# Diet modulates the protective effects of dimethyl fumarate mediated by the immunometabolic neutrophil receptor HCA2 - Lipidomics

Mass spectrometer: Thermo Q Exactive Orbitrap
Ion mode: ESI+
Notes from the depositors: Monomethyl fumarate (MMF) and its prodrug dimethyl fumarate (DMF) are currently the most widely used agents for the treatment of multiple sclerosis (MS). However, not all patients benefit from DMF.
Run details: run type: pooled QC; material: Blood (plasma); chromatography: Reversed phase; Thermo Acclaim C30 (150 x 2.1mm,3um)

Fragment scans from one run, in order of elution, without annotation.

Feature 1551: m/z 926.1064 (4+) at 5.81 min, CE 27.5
Top (>50%): 309.2795
High (20-50%): 310.2831
Mid (5-20%): 337.2739 / 782.5050 / 327.2047 / 2144.3545 / 323.5729 / 351.2907

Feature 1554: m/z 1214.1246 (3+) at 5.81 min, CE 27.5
Top (>50%): 309.2817
High (20-50%): 1700.7070 / 731.7130 / 736.1832 / 494.9616 / 573.5310 / 355.3173 / 471.9040 / 286.6722 / 301.0736
Mid (5-20%): 312.6875 / 276.2058 / 257.1099 / 275.8163

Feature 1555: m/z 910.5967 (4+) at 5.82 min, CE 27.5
Top (>50%): 309.2793
High (20-50%): 782.5010 / 310.2818
Mid (5-20%): 784.5119 / 2570.9038 / 3123.1023 / 1087.1562 / 1650.4232 / 896.9836 / 508.1054 / 649.1682 / 404.3313 / 274.3914

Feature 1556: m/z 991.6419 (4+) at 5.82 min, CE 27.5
Top (>50%): 309.2805
High (20-50%): 310.2820 / 2261.9561 / 1092.8436
Mid (5-20%): 451.2809 / 309.5492 / 325.4922 / 452.1201

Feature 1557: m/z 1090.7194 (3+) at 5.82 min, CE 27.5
Top (>50%): 309.2802
Mid (5-20%): 310.2834 / 783.5029 / 683.6517 / 1442.9373 / 504.2979 / 704.9593 / 358.3004 / 259.7305 / 274.8398 / 258.4063

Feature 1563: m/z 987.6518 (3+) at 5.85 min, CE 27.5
Top (>50%): 309.2801
High (20-50%): 783.5071 / 310.2841
Mid (5-20%): 307.2671 / 407.0631 / 1170.9276 / 814.9683 / 311.2859 / 283.1738

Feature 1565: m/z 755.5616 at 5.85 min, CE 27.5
Top (>50%): 91.9497 / 89.0601
High (20-50%): 133.0863 / 87.0446 / 605.9755 / 309.2804 / 721.7534 / 738.9313 / 160.8402 / 590.2405

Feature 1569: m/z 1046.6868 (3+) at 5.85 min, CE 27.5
Top (>50%): 309.2798
Mid (5-20%): 310.2838 / 1179.5328 / 673.7214 / 844.7937 / 946.9314 / 477.3771 / 217.1679

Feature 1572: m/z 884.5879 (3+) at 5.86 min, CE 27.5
Top (>50%): 309.2803
High (20-50%): 310.2844
Mid (5-20%): 1552.2756 / 507.9698 / 1600.0394 / 400.0140 / 527.6636 / 508.0383 / 590.1596 / 411.3307

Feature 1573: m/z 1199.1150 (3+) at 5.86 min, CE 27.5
Top (>50%): 309.2795
High (20-50%): 1599.5848 / 508.1107

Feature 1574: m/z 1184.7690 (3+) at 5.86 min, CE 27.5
Top (>50%): 309.2799
High (20-50%): 508.0806 / 3214.3250 / 1538.6455 / 981.5115 / 608.0809 / 310.2839 / 305.2521 / 434.5630 / 440.8965 / 361.0256 / 257.4686

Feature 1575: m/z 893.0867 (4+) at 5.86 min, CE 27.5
Top (>50%): 309.2795
Mid (5-20%): 310.2838 / 2391.8074 / 988.4276 / 554.7872 / 1111.1360 / 337.1205 / 279.3058

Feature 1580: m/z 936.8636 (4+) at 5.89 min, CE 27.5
Top (>50%): 309.2798
Mid (5-20%): 310.2837 / 1337.8521 / 1083.8198 / 283.1760 / 535.0525 / 413.0186 / 538.6713 / 603.6868 / 497.9591 / 348.6340 / 406.7800

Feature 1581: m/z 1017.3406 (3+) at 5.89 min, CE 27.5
Top (>50%): 309.2803
High (20-50%): 310.2845
Mid (5-20%): 2251.0725 / 1650.7612 / 1019.3423 / 1147.5392 / 1544.2198 / 1348.8826 / 1251.7661 / 430.2386 / 583.6674 / 464.6378

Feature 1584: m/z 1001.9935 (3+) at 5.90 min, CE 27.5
Top (>50%): 309.2799
Mid (5-20%): 2415.9609 / 1194.2089 / 310.2845 / 1608.7395 / 1647.2329 / 507.7365 / 1121.6458 / 307.2632 / 471.8484 / 510.8063 / 451.5992 / 371.2309

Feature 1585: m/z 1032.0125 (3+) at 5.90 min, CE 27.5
Top (>50%): 309.2798
High (20-50%): 310.2843
Mid (5-20%): 2862.4395 / 1223.4139 / 415.2590 / 1109.7374 / 300.3331 / 258.4124 / 285.5247 / 285.1246

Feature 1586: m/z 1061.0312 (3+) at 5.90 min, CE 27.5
Top (>50%): 309.2794
Mid (5-20%): 310.2840 / 1536.2915 / 2136.6863 / 2082.8894 / 1195.4692 / 1404.4606 / 1269.4338 / 353.1698 / 304.5076 / 241.4727 / 260.7823

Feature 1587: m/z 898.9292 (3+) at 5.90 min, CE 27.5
Top (>50%): 309.2800
Mid (5-20%): 1663.2112 / 1499.2418 / 2258.2446 / 549.5953 / 1173.1326 / 1255.3430 / 310.2831 / 660.6357 / 449.6295 / 186.9023

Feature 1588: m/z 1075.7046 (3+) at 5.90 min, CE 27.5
Top (>50%): 309.2797
High (20-50%): 1445.3088
Mid (5-20%): 460.3894 / 1019.7624 / 504.4091 / 297.5079 / 328.6564 / 225.5453

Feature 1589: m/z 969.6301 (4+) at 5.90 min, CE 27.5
Top (>50%): 309.2802
High (20-50%): 1895.4762
Mid (5-20%): 592.8190 / 490.2050 / 887.3296

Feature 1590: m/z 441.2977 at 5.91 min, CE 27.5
Top (>50%): 441.2997 / 91.9516
Mid (5-20%): 346.9500 / 69.9321 / 66.8859 / 115.9791 / 51.0706

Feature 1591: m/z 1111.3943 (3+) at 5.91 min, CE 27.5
Top (>50%): 309.2804 / 1386.3295
High (20-50%): 1659.5651 / 307.3645 / 235.6111

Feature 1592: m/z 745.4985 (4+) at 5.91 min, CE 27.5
Top (>50%): 309.2800
High (20-50%): 1291.7483 / 310.2827
Mid (5-20%): 965.3971 / 700.7345

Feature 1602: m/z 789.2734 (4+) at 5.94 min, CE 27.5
Top (>50%): 309.2801
Mid (5-20%): 310.2834 / 1092.9524 / 437.2802 / 881.2411 / 283.2646 / 541.9089 / 411.9322 / 252.4769 / 335.0167
Low (<5%): 224.9615

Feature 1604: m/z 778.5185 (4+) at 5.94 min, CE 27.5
Top (>50%): 309.2798
High (20-50%): 310.2834
Mid (5-20%): 891.4825 / 1075.6384 / 376.0687 / 508.7755 / 535.5673 / 283.2638 / 275.9460

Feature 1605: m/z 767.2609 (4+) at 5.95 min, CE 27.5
Top (>50%): 309.2798
Mid (5-20%): 2901.7771 / 2647.8899 / 1091.1859 / 1103.9297 / 919.8603 / 775.2286 / 310.2853 / 432.6436 / 552.3143 / 462.9616 / 353.4367 / 256.3791 / 217.6916

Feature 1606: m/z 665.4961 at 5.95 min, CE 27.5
Top (>50%): 665.4999
High (20-50%): 91.9542
Mid (5-20%): 409.2568 / 174.8040 / 385.3833 / 280.8572

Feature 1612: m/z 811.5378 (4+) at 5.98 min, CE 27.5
Top (>50%): 309.2800
High (20-50%): 310.2834
Mid (5-20%): 309.3152
Low (<5%): 2628.0576 / 2115.0596 / 1660.4749 / 283.2643 / 778.0568 / 644.5333 / 371.2307

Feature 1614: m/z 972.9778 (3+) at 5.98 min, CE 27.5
Top (>50%): 309.2798
Mid (5-20%): 310.2842 / 1746.5977 / 1183.1508 / 307.2630 / 780.0331 / 746.7889 / 874.6495 / 276.3903 / 315.5884
Low (<5%): 208.6476

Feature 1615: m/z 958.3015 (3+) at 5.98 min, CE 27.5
Top (>50%): 309.2797
Mid (5-20%): 310.2839 / 2531.7666
Low (<5%): 494.3150 / 577.6949
